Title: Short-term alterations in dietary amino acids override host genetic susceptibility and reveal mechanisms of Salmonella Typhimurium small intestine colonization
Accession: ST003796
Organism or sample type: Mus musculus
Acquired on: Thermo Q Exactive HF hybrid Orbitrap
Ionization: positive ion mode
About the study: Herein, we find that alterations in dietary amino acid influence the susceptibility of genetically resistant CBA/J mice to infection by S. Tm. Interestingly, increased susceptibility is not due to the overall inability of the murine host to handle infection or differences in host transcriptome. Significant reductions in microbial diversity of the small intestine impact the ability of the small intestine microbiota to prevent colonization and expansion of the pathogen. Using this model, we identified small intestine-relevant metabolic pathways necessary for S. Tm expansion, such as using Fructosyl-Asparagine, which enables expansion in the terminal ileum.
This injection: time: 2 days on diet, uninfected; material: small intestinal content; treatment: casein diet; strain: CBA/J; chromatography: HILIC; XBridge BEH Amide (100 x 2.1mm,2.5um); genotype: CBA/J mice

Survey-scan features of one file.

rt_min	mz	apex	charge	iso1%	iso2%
6.04	72.081	4.0e7	-	-	-
6.04	136.076	2.3e7	-	-	-
6.05	182.081	1.5e8	1	10	1
6.05	165.055	2.8e7	1	10	-
6.05	123.044	9.7e6	1	8	-
6.05	147.044	5.1e6	1	10	-
6.06	136.076	2.5e7	1	9	-
6.06	118.086	1.4e8	1	6	-
6.06	119.049	5.0e6	1	8	-
6.07	72.081	4.5e7	1	0	-
6.08	126.136	7.9e6	1	6	1
6.09	126.136	8.7e6	1	5	-
6.09	518.153	4.1e6	1	24	5
6.10	695.378	6.6e6	1	37	8
6.10	118.086	1.2e8	-	-	-
6.10	337.079	5.4e6	-	-	-
6.10	72.081	3.8e7	-	-	-
6.11	171.169	1.9e7	-	-	-
6.11	116.071	1.0e7	-	-	-
6.12	72.081	4.0e7	-	-	-
6.12	118.086	7.6e7	1	0	-
6.13	162.112	4.0e6	-	-	-
6.14	116.070	4.0e7	-	-	-
6.15	171.169	4.6e7	-	-	-
6.15	162.112	6.5e6	-	-	-
6.17	116.070	9.9e7	-	-	-
6.18	116.070	1.1e8	1	6	-
6.18	171.169	6.5e7	1	7	-
6.18	160.034	1.5e7	-	-	-
6.18	162.112	1.0e7	1	8	1
6.18	226.951	4.9e6	-	-	-
6.18	70.065	4.6e6	-	-	-
6.20	116.070	1.3e8	-	-	-
6.20	160.034	3.0e7	-	-	-
6.20	226.951	2.4e7	-	-	-
6.20	70.065	5.4e6	-	-	-
6.21	158.964	7.0e6	-	-	-
6.21	90.977	1.5e7	-	-	-
6.21	228.022	4.3e6	1	9	-
6.22	160.034	3.6e7	1	6	-
6.22	116.070	1.3e8	1	6	-
6.22	90.977	1.8e7	1	1	-
6.22	296.009	1.1e7	-	-	-
6.24	126.022	5.0e6	-	-	-
6.24	90.977	2.0e7	1	1	-
6.24	158.964	1.0e7	1	3	-
6.24	498.901	4.9e6	-	-	-
6.24	362.926	8.7e6	1	6	2
6.24	294.939	5.1e6	1	5	2
6.25	226.951	4.4e7	1	4	1
6.25	90.977	2.1e7	-	-	-
6.25	430.914	7.2e6	1	7	-
6.26	126.022	1.1e7	-	-	-
6.26	169.986	9.0e6	-	-	-
6.27	90.977	1.6e7	-	-	-
6.27	148.004	4.8e6	1	2	5
6.28	169.986	1.1e7	1	2	5
6.28	305.960	4.6e6	1	4	5
6.28	126.022	1.5e7	-	-	-
6.29	116.071	3.3e7	1	7	-
6.30	126.022	1.8e7	1	2	5
6.31	116.071	2.7e7	1	5	-
6.42	203.053	8.3e6	-	-	-
6.45	205.068	6.5e6	-	-	-
6.46	282.142	4.5e6	1	12	-
6.46	302.111	4.2e6	1	15	-
6.47	312.153	4.2e6	-	-	-
6.48	116.071	7.6e6	-	-	-
6.48	260.161	4.4e6	1	12	-
6.49	203.053	4.9e7	1	0	-
6.49	259.093	5.3e6	1	10	-
6.49	281.074	4.7e6	1	13	-
6.49	233.150	4.1e6	1	10	-
6.50	570.325	4.0e6	-	-	-
6.50	383.116	4.9e6	-	-	-
6.53	246.145	5.3e6	1	12	-
6.53	187.108	4.7e6	-	-	-
6.54	268.127	9.3e6	1	11	-
6.54	153.158	5.7e6	1	8	-
6.59	187.108	4.3e6	-	-	-
6.59	650.312	4.9e6	1	31	7
6.60	628.330	5.6e6	1	30	6
6.62	187.108	5.1e6	-	-	-
6.62	213.123	4.9e6	-	-	-
6.64	253.118	4.0e6	1	13	-
6.64	219.134	1.4e7	1	10	1
6.64	187.108	6.5e6	-	-	-
6.66	261.145	5.3e6	1	11	-
6.66	203.053	5.0e7	1	7	1
6.69	187.108	1.4e7	-	-	-
6.69	373.281	5.9e6	1	19	2
6.69	310.176	5.7e6	1	16	-
6.71	187.108	2.2e7	-	-	-
6.72	175.108	4.4e6	-	-	-
6.73	175.108	4.6e6	1	8	-
6.76	551.283	1.0e7	1	26	-
6.77	187.108	3.6e7	1	0	1
6.81	387.296	7.9e6	1	20	-
6.81	201.984	6.7e6	-	-	-
6.82	261.145	9.5e6	-	-	-
6.83	346.091	1.8e7	1	12	-
6.83	201.984	1.4e7	-	-	-
6.83	284.161	6.1e6	1	14	-
6.85	247.129	5.8e6	1	11	-
6.86	213.123	9.2e6	1	0	1
6.86	294.155	4.3e6	1	13	1
6.87	201.984	2.3e7	1	4	9
6.93	260.161	5.3e6	1	12	-
6.96	132.077	5.3e6	-	-	-
6.97	246.145	5.4e6	1	10	1
6.98	132.077	1.9e7	-	-	-
7.00	132.077	1.1e8	-	-	-
7.05	132.077	3.3e8	1	5	-
7.05	263.146	3.3e7	1	8	1
7.05	292.202	2.1e7	1	17	1
7.05	133.074	4.0e6	-	-	-
7.06	132.077	3.5e8	1	4	-
7.06	90.055	5.5e6	-	-	-
7.09	90.055	1.3e7	-	-	-
7.09	132.077	3.0e8	-	-	-
7.09	90.055	2.5e7	-	-	-
7.09	198.089	5.1e6	1	6	-
7.10	133.080	1.3e7	-	-	-
7.11	90.055	4.4e7	-	-	-
7.12	90.055	4.8e7	-	-	-
7.12	90.055	5.6e7	-	-	-
7.12	90.055	6.0e7	-	-	-
7.13	534.806	1.0e7	2	57	-
7.13	90.055	7.1e7	-	-	-
7.14	90.055	7.2e7	1	4	1
7.14	198.089	4.0e6	-	-	-
7.14	632.376	4.8e6	1	32	8
7.15	232.129	5.4e6	1	11	-
7.15	90.055	7.0e7	1	4	-
7.15	132.077	5.7e7	-	-	-
7.16	132.077	4.7e7	-	-	-
7.17	189.123	5.1e6	-	-	-
7.19	342.166	6.7e6	-	-	-
7.19	189.123	6.9e6	1	8	-
7.19	342.156	4.1e6	1	17	-
7.23	303.145	6.1e6	-	-	-
7.23	132.077	8.5e6	-	-	-
7.25	132.077	7.5e6	-	-	-
7.30	173.092	8.3e6	1	8	-
7.33	217.118	1.7e7	1	10	-
7.37	161.092	5.0e6	-	-	-
7.37	120.065	4.7e6	-	-	-
7.38	161.092	5.9e6	-	-	-
7.40	120.065	2.5e7	-	-	-
7.42	269.161	3.2e7	1	13	1
7.44	120.065	5.9e7	1	0	1
7.44	292.202	1.5e7	1	17	1
7.45	102.055	9.1e6	1	4	-
7.45	74.060	8.2e6	1	4	-
7.45	279.101	7.5e6	1	11	5
7.47	245.113	8.1e6	-	-	-
7.47	205.118	4.3e6	-	-	-
7.47	120.065	4.8e7	-	-	-
7.47	112.050	5.1e6	1	4	-
7.49	322.080	6.5e6	1	12	1
7.49	498.340	9.9e6	-	-	-
7.50	373.281	7.8e6	1	22	2
7.52	76.039	8.5e6	1	3	-
7.54	120.066	1.0e7	-	-	-
7.62	74.096	4.0e6	-	-	-
7.64	269.161	9.0e6	1	13	-
7.65	191.103	5.2e6	1	8	-
7.67	362.086	4.9e6	1	12	2
7.73	359.240	1.2e7	1	16	1
7.79	147.077	7.9e6	-	-	-
7.79	130.050	5.4e6	-	-	-
7.82	147.076	3.9e7	-	-	-
7.82	130.050	2.5e7	1	7	-
7.82	148.060	7.4e6	-	-	-
7.82	166.053	6.4e6	1	5	5
7.82	84.045	5.6e6	-	-	-
7.84	203.103	1.5e7	1	9	-
7.85	148.060	5.0e7	-	-	-
7.85	84.045	2.4e7	-	-	-
7.86	130.050	1.1e8	-	-	-
7.86	148.060	9.5e7	-	-	-
7.87	102.055	5.3e6	-	-	-
7.88	147.076	1.5e8	1	5	-
7.89	130.050	1.3e8	1	5	1
7.89	148.060	1.3e8	1	6	1
7.89	102.055	5.7e6	1	5	-
7.89	84.045	3.0e7	1	5	-
7.90	130.050	1.2e8	-	-	-
7.91	148.060	1.2e8	-	-	-
7.91	322.187	4.5e6	1	16	-
7.91	106.050	7.8e6	-	-	-
7.92	130.050	8.2e7	1	0	-
7.93	149.064	4.5e6	-	-	-
7.94	244.129	1.5e7	1	11	1
7.94	147.076	6.8e7	-	-	-
7.94	224.113	5.7e6	1	10	-
7.95	106.050	3.1e7	-	-	-
7.95	288.203	1.7e7	1	13	-
7.95	361.198	5.7e6	1	18	2
7.96	287.117	5.6e6	1	12	5
7.97	106.050	3.4e7	1	4	-
7.97	74.096	4.0e6	-	-	-
7.98	106.050	3.5e7	-	-	-
7.98	218.114	4.0e6	1	10	-
8.00	258.110	3.3e8	1	9	1
8.00	130.050	7.5e6	-	-	-
8.01	133.061	1.1e7	-	-	-
8.01	515.213	9.1e6	1	18	3
8.01	280.092	4.1e6	1	9	-
8.05	133.061	3.0e7	1	5	1
8.05	133.061	3.0e7	1	5	1
8.06	133.061	3.4e7	1	5	1
8.06	294.181	6.8e6	1	15	-
8.09	133.061	2.8e7	-	-	-
8.09	260.197	1.6e7	1	14	1
8.11	359.265	4.3e6	-	-	-
8.13	269.161	5.0e6	1	14	-
8.13	74.096	4.1e6	-	-	-
8.15	398.240	5.5e6	2	39	-
8.16	319.140	5.3e6	-	-	-
8.18	288.203	7.9e6	1	13	-
8.18	230.114	5.7e6	1	10	-
8.19	176.103	7.3e6	-	-	-
8.21	437.251	8.4e6	1	22	-
8.22	255.145	2.2e7	1	12	1
8.24	260.197	7.7e6	-	-	-
8.24	274.212	7.0e6	-	-	-
8.26	260.197	7.8e6	1	13	1
8.27	274.212	1.4e7	1	15	1
8.27	180.087	1.3e7	-	-	-
8.27	162.076	7.4e6	-	-	-
8.29	331.234	7.6e6	1	16	-
8.29	294.181	7.1e6	1	15	-
8.30	180.087	1.7e7	1	7	-
8.31	162.076	9.3e6	1	7	-
8.31	216.063	5.5e6	1	6	-
8.31	219.098	5.0e6	1	9	-
8.31	359.240	4.9e6	1	18	-
8.31	269.161	6.4e6	1	13	-
8.33	317.218	6.1e6	-	-	-
8.33	345.224	5.2e6	1	15	-
8.33	612.856	5.6e6	2	63	-
8.36	288.203	2.2e7	1	13	-
8.39	260.197	1.1e7	1	13	1
8.40	203.150	5.5e6	-	-	-
8.44	203.150	7.6e6	1	8	-
8.45	134.045	6.4e6	-	-	-
8.45	360.150	6.1e6	1	14	-
8.46	151.626	7.0e6	-	-	-
8.46	218.114	5.2e6	1	9	-
8.47	134.045	1.6e7	-	-	-
8.48	248.124	7.6e6	1	9	-
8.48	361.244	5.1e6	1	17	-
8.49	331.234	8.1e6	1	16	-
8.50	204.098	5.5e6	1	8	2
8.51	134.045	3.2e7	1	4	-
8.52	276.119	4.6e6	1	11	-
8.53	317.218	6.5e6	1	15	-
8.54	599.856	2.9e7	1	24	1
8.55	134.045	2.3e7	-	-	-
8.55	260.197	1.4e7	-	-	-
8.55	600.358	1.9e7	-	-	-
8.56	400.240	5.2e6	-	-	-
8.59	375.224	9.4e6	1	17	2
8.61	439.224	5.7e6	2	46	-
8.63	274.187	1.2e7	1	13	-
8.68	234.109	4.6e6	1	9	-
8.74	246.181	2.7e7	1	12	1
8.74	412.219	9.5e6	1	18	2
8.75	175.144	2.2e7	-	-	-
8.76	317.218	7.1e6	1	15	-
8.79	175.144	3.5e7	1	9	-
8.80	255.145	8.9e6	1	13	-
8.81	277.103	1.1e7	1	12	1
8.83	304.150	4.2e6	1	12	-
8.83	184.073	1.3e7	-	-	-
8.85	189.160	2.8e7	1	10	-
8.85	274.187	1.1e7	1	12	-
8.85	184.073	1.5e7	-	-	-
8.87	360.150	5.5e6	1	14	-
8.89	388.255	6.0e6	1	19	2
8.89	374.240	6.0e6	1	17	2
8.91	184.073	1.9e7	-	-	-
8.93	317.218	4.3e6	1	15	-
8.96	253.130	4.0e6	1	12	-
8.97	184.073	2.1e7	-	-	-
8.97	303.203	4.1e6	-	-	-
8.98	531.314	4.1e6	1	25	4
8.99	272.172	5.8e6	-	-	-
8.99	476.272	4.4e6	1	21	3
9.01	342.139	4.1e6	1	13	2
9.03	246.181	1.1e7	1	12	-
9.04	488.728	5.3e6	2	52	-
9.04	272.172	1.5e7	-	-	-
9.06	272.172	1.5e7	1	13	-
9.12	175.119	4.1e6	-	-	-
9.12	347.229	7.0e6	1	16	-
9.13	227.114	3.2e7	1	10	1
9.14	156.077	6.3e7	1	7	-
9.14	110.071	9.3e6	1	7	-
9.16	110.071	9.0e6	-	-	-
9.18	176.116	5.9e6	-	-	-
9.18	110.071	7.4e6	-	-	-
9.19	184.073	5.6e6	-	-	-
9.20	175.119	4.5e8	1	6	-
9.20	176.122	3.1e7	1	3	1
9.20	349.230	2.9e7	1	13	1
9.20	130.098	6.0e6	-	-	-
9.20	523.342	4.9e6	-	-	-
9.21	176.116	6.8e6	-	-	-
9.22	130.098	5.5e6	1	7	6
9.30	272.172	1.2e7	-	-	-
9.30	184.073	5.3e6	-	-	-
9.31	156.077	2.9e7	-	-	-
9.31	176.122	5.3e6	-	-	-
9.32	466.214	4.2e6	1	19	-
9.35	272.172	1.8e7	1	13	1
9.35	184.073	6.0e6	-	-	-
9.35	147.113	9.6e6	-	-	-
9.35	130.086	4.2e6	-	-	-
9.36	84.081	5.2e6	-	-	-
9.38	84.081	1.6e7	-	-	-
9.38	130.086	6.0e7	-	-	-
9.38	84.081	2.0e7	-	-	-
9.40	130.086	1.3e8	1	7	-
9.40	84.081	3.0e7	1	6	-
9.41	147.113	2.9e8	-	-	-
9.41	84.081	3.6e7	-	-	-
9.41	184.073	7.3e6	-	-	-
9.41	129.102	6.2e6	1	7	-
9.42	131.090	8.6e6	1	4	-
9.42	130.086	1.3e8	1	0	-
9.42	84.081	3.5e7	1	7	-
9.43	148.116	1.9e7	1	3	-
9.43	257.124	1.2e7	1	11	-
9.44	84.081	3.2e7	1	0	-
9.45	147.113	2.6e8	-	-	-
9.45	84.081	2.9e7	-	-	-
9.45	175.119	1.4e7	-	-	-
9.46	130.086	8.3e7	-	-	-
9.47	130.086	6.9e7	-	-	-
9.50	301.187	7.4e6	1	13	1
9.51	133.097	5.3e6	1	6	-
9.51	116.071	4.5e6	1	6	-
9.51	213.098	8.9e6	1	9	-
9.54	227.114	8.4e6	1	9	1
9.55	246.156	2.1e7	1	10	-
9.59	218.150	2.0e7	1	0	-
9.60	522.203	5.0e6	1	20	5
9.72	218.150	1.7e7	1	10	1
9.74	232.140	4.2e6	-	-	-
9.75	276.167	1.7e7	1	11	1
9.76	284.135	1.4e7	1	12	-
9.78	304.162	2.4e7	1	11	1
9.79	243.109	6.8e6	-	-	-
9.80	232.141	2.9e7	1	9	1
9.82	248.161	7.0e6	-	-	-
9.83	213.098	7.7e6	1	9	-
9.84	358.208	5.9e6	1	16	1
9.89	248.161	8.0e6	1	12	-
9.90	248.161	8.3e6	1	12	-
9.93	270.120	5.1e6	-	-	-
9.95	276.155	9.7e6	1	13	1
9.98	332.193	5.4e6	1	13	10
9.98	204.134	4.4e7	1	9	1
10.01	243.109	5.5e6	1	10	-
10.05	262.151	9.6e6	1	10	1
10.06	434.225	2.5e7	-	-	-
10.07	305.182	4.6e6	1	13	-
10.08	435.228	4.4e6	-	-	-
10.08	289.162	7.7e6	1	11	-
10.09	303.178	4.8e6	1	12	-
10.12	388.292	5.3e6	1	20	-
10.12	261.156	5.7e6	-	-	-
10.13	275.171	1.5e7	1	13	1
10.19	261.156	1.7e7	-	-	-
10.19	234.145	1.5e7	-	-	-
10.22	234.145	1.6e7	1	10	1
10.23	261.156	2.8e7	1	11	1
10.35	406.218	5.9e6	1	19	2
10.47	466.214	4.1e7	1	18	3
10.55	151.035	6.6e6	1	5	15
10.64	309.165	2.2e8	1	14	-
10.66	293.136	4.1e6	-	-	-
10.69	472.282	7.5e6	2	46	-
10.75	312.178	1.5e7	1	13	1
10.81	381.224	4.5e6	1	19	-
10.83	684.256	1.1e7	1	28	8
10.88	284.172	2.7e7	1	13	-
10.94	372.260	5.4e6	1	18	-
10.95	438.208	7.1e6	-	-	-
10.97	437.224	6.3e6	-	-	-
11.14	303.214	1.2e7	1	13	-
11.17	275.208	2.0e7	1	12	1
11.27	125.986	6.3e6	-	-	-
11.32	125.986	6.1e6	-	-	-
11.36	125.986	5.2e6	-	-	-
11.39	471.218	3.4e7	1	20	4
11.39	493.200	8.0e6	1	19	3
11.40	125.986	4.2e6	-	-	-
